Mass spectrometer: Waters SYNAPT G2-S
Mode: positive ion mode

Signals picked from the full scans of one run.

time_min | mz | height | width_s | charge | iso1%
5.70 | 135.992 | 3.4e2 | 36 | - | -
5.70 | 170.997 | 3.4e2 | 28 | - | -
5.76 | 159.957 | 9.3e2 | 79 | - | -
5.84 | 257.136 | 7.3e2 | 57 | - | -
5.84 | 123.044 | 3.2e2 | 36 | - | -
5.89 | 141.070 | 1.4e3 | 20 | - | -
5.89 | 385.146 | 1.3e3 | 37 | - | -
5.89 | 183.117 | 1.3e3 | 28 | - | -
5.89 | 157.101 | 1.0e3 | 25 | - | -
5.89 | 269.137 | 9.9e2 | 13 | - | -
5.89 | 104.071 | 4.4e2 | 28 | - | -
5.89 | 309.131 | 3.7e2 | 28 | - | -
5.97 | 123.081 | 1.3e3 | 20 | - | -
5.97 | 175.076 | 1.1e3 | 20 | - | -
5.97 | 363.215 | 1.1e3 | 33 | - | -
5.97 | 236.168 | 1.0e3 | 45 | - | -
5.97 | 469.204 | 1.0e3 | 37 | - | -
5.97 | 281.136 | 9.6e2 | 37 | - | -
5.97 | 217.122 | 7.6e2 | 37 | - | -
5.97 | 259.097 | 6.5e2 | 28 | - | -
5.97 | 449.195 | 5.0e2 | 20 | - | -
5.97 | 469.194 | 4.9e2 | 28 | - | -
5.97 | 149.059 | 4.8e2 | 45 | - | -
6.03 | 201.164 | 1.3e3 | 17 | - | -
6.03 | 427.159 | 1.3e3 | 12 | - | -
6.03 | 235.169 | 1.0e3 | 70 | - | -
6.03 | 435.162 | 8.6e2 | 48 | - | -
6.03 | 456.219 | 4.6e2 | 36 | - | -
6.09 | 121.065 | 1.2e3 | 20 | - | -
6.09 | 499.215 | 1.1e3 | 24 | - | -
6.09 | 161.133 | 1.1e3 | 72 | - | -
6.09 | 433.146 | 9.3e2 | 24 | - | -
6.09 | 471.220 | 9.1e2 | 37 | - | -
6.09 | 209.116 | 8.1e2 | 57 | - | -
6.09 | 225.110 | 7.9e2 | 45 | - | -
6.09 | 177.091 | 6.4e2 | 25 | - | -
6.09 | 179.069 | 6.2e2 | 25 | - | -
6.09 | 205.087 | 5.4e2 | 33 | - | -
6.09 | 261.110 | 5.1e2 | 37 | - | -
6.09 | 257.117 | 3.8e2 | 48 | - | -
